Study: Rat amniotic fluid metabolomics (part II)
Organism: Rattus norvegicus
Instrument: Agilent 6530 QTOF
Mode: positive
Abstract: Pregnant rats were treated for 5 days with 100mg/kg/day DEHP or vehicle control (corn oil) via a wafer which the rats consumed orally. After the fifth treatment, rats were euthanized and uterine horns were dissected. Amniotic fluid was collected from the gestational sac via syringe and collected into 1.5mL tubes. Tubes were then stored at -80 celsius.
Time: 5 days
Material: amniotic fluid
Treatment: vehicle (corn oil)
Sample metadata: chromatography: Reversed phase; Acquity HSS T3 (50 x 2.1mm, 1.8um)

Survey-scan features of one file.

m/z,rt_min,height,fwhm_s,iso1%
247.131,15.79,2.2e3,7,-
170.989,15.80,1.9e3,8,-
237.147,15.81,2.5e3,7,-
162.087,15.85,3.7e3,5,31
267.175,15.86,1.0e4,5,14
282.139,15.86,5.2e3,5,-
141.573,15.86,5.0e3,5,-
162.086,15.86,4.5e3,4,25
245.115,15.89,9.5e3,5,17
223.132,15.91,6.3e3,6,-
139.967,15.93,2.8e3,50,-
143.031,15.93,2.5e3,23,-
255.158,15.95,4.3e3,7,15
170.992,15.95,2.0e3,23,-
214.916,15.95,1.9e3,4,-
129.026,15.97,2.6e3,19,-
247.130,15.98,5.3e3,6,19
225.146,15.98,2.8e3,20,-
173.974,15.98,2.1e3,4,-
245.101,15.99,8.1e3,8,-
136.040,16.00,2.0e3,4,-
140.987,16.02,2.9e3,8,-
265.178,16.09,2.6e3,3,-
266.155,16.15,2.8e3,8,-
298.181,16.16,2.8e3,9,-
175.148,16.16,2.4e3,7,17
133.576,16.17,6.0e3,6,-
211.169,16.17,5.1e3,6,18
193.158,16.17,4.4e3,7,-
477.366,16.17,4.3e3,6,31
140.583,16.17,4.3e3,6,-
312.149,16.18,1.1e4,6,23
268.189,16.18,9.8e3,7,17
154.089,16.18,3.6e3,6,-
186.989,16.19,3.3e3,5,-
140.989,16.19,3.1e3,15,-
266.151,16.21,2.4e3,5,-
183.078,16.22,2.4e3,8,-
186.987,16.25,3.1e3,4,-
149.005,16.27,2.0e3,83,-
132.003,16.29,5.3e3,680,-
129.026,16.29,2.5e3,18,-
156.991,16.36,2.0e3,3,-
129.029,16.38,2.6e3,4,-
144.984,16.39,2.8e3,72,-
136.043,16.41,2.2e3,28,-
143.032,16.45,2.8e3,39,-
156.991,16.46,2.3e3,27,-
142.968,16.47,6.4e3,192,-
239.138,16.48,2.3e3,4,-
140.962,16.49,2.0e3,7,-
409.163,16.49,1.1e4,5,26
144.983,16.50,2.7e3,6,-
186.988,16.53,3.7e3,18,-
289.178,16.53,2.6e3,5,-
144.987,16.58,2.5e3,5,-
224.097,16.59,4.6e3,6,-
271.089,16.59,2.7e3,6,-
186.989,16.61,3.8e3,13,-
923.012,16.61,2.1e3,57,-
235.139,16.61,1.9e3,5,-
129.026,16.67,2.7e3,23,-
140.994,16.69,3.1e3,8,-
237.148,16.69,2.0e3,37,-
235.164,16.69,3.1e3,6,-
343.154,16.71,3.8e3,4,26
275.162,16.71,2.6e3,5,-
123.004,16.77,5.4e3,520,-
257.116,16.77,4.7e3,9,-
299.163,16.77,2.4e3,6,-
140.989,16.83,3.1e3,7,-
273.145,16.88,2.4e3,6,19
246.153,16.89,7.2e3,6,21
275.161,16.90,1.9e3,6,-
173.975,16.92,2.0e3,12,-
139.968,16.94,3.1e3,28,-
253.156,16.94,2.1e3,4,-
348.991,16.94,4.6e3,8,-
350.988,16.95,4.7e3,7,10
140.992,16.95,3.6e3,12,-
136.044,16.96,2.0e3,4,-
156.989,16.99,2.2e3,14,-
257.171,16.99,2.1e3,4,-
391.210,17.04,2.3e3,6,-
273.110,17.04,9.2e3,6,19
140.989,17.04,3.5e3,20,-
251.132,17.04,3.3e3,4,-
136.040,17.06,2.1e3,9,-
259.096,17.07,3.8e3,5,-
222.959,17.07,2.0e3,13,-
269.152,17.11,2.4e3,5,-
249.112,17.14,5.4e3,5,14
207.138,17.14,2.4e3,7,-
271.187,17.14,2.1e3,11,25
228.136,17.15,3.0e3,5,-
302.270,17.15,2.7e3,5,-
173.974,17.17,2.1e3,9,-
371.184,17.19,3.3e3,5,26
173.977,17.20,1.9e3,8,-
484.305,17.22,2.0e3,6,-
227.162,17.22,1.9e3,8,-
335.187,17.24,4.6e3,4,-
259.133,17.24,2.3e3,5,-
275.162,17.25,2.6e3,6,-
293.161,17.25,2.1e3,9,-
253.156,17.28,2.5e3,3,-
826.077,17.29,2.5e3,6,130
140.962,17.30,2.3e3,17,-
239.166,17.31,2.1e3,9,-
230.248,17.32,8.5e3,5,17
282.204,17.33,4.9e3,8,-
398.243,17.34,7.3e3,5,27
195.584,17.34,5.7e3,5,27
273.145,17.34,3.1e3,4,-
139.969,17.37,2.4e3,13,-
158.052,17.38,4.4e3,7,22
195.103,17.39,9.7e3,6,-
149.060,17.39,2.7e3,6,-
277.180,17.43,3.1e3,6,29
374.165,17.43,2.1e3,4,-
274.274,17.47,2.5e3,6,-
255.160,17.49,2.5e3,5,-
173.974,17.52,2.4e3,26,-
334.296,17.53,2.0e3,4,-
172.169,17.56,8.1e3,6,15
139.966,17.57,2.6e3,9,-
156.991,17.57,2.2e3,40,-
200.025,17.59,3.1e3,441,-
209.153,17.59,2.4e3,6,-
264.193,17.61,3.3e3,5,-
242.211,17.61,2.3e3,4,-
296.220,17.62,6.7e3,6,-
96.962,17.62,4.6e3,525,-
333.241,17.64,5.6e3,4,29
373.236,17.64,3.6e3,5,27
430.227,17.64,2.1e3,5,-
222.960,17.66,2.2e3,71,-
295.192,17.69,1.0e4,5,-
317.174,17.69,7.9e3,5,16
269.173,17.69,6.6e3,7,16
187.586,17.69,2.8e3,5,-
273.182,17.69,4.3e3,6,21
279.101,17.69,3.4e3,5,-
374.165,17.69,1.9e3,5,-
173.974,17.71,2.3e3,32,-
230.248,17.72,7.8e3,6,16
237.148,17.72,3.8e3,6,-
140.962,17.74,2.5e3,35,-
266.209,17.74,2.8e3,5,-
186.987,17.78,4.4e3,65,-
239.161,17.78,3.0e3,9,-
207.139,17.80,2.1e3,6,-
296.221,17.80,2.0e3,5,-
143.032,17.81,2.8e3,59,-
173.978,17.82,2.1e3,4,-
194.118,17.84,3.7e3,48,-
129.027,17.85,3.0e3,26,-
221.152,17.85,2.3e3,6,-
519.330,17.89,1.0e4,5,36
479.337,17.89,3.7e3,5,32
581.301,17.89,2.6e3,4,35
409.259,17.90,4.4e3,5,23
140.993,17.95,3.8e3,47,-
280.189,17.96,5.4e3,5,31
139.969,17.96,2.6e3,38,-
301.136,17.99,2.3e3,4,-
186.987,18.04,4.4e3,11,-
143.031,18.06,2.5e3,13,-
186.985,18.09,4.5e3,12,18
291.193,18.09,2.1e3,8,-
139.969,18.13,2.7e3,61,-
173.973,18.16,2.1e3,9,-
200.023,18.18,2.2e3,4,-
111.116,18.18,1.9e3,5,-
199.170,18.19,2.2e3,5,-
149.060,18.19,6.9e3,5,-
249.150,18.20,4.0e3,6,21
197.552,18.20,2.3e3,4,26
519.331,18.23,4.4e3,5,38
289.141,18.23,3.2e3,5,-
497.346,18.24,2.6e3,5,35
581.300,18.24,2.0e3,6,46
101.964,18.26,2.1e3,77,-
143.032,18.29,2.5e3,28,-
684.165,18.30,4.1e3,4,41
614.177,18.31,6.5e3,4,-
615.172,18.32,2.8e3,9,-
337.204,18.33,4.0e3,6,-
347.222,18.34,6.1e3,5,23
614.165,18.36,6.0e3,7,-
633.256,18.38,8.9e3,5,38
273.111,18.38,5.6e3,3,20
140.069,18.38,3.0e3,17,-
243.091,18.39,5.7e3,5,-
186.987,18.39,4.5e3,17,-
297.115,18.39,3.1e3,6,-
285.105,18.39,9.1e3,5,18
197.086,18.39,5.0e3,5,18
284.118,18.39,4.1e3,6,-
254.085,18.39,2.7e3,6,-
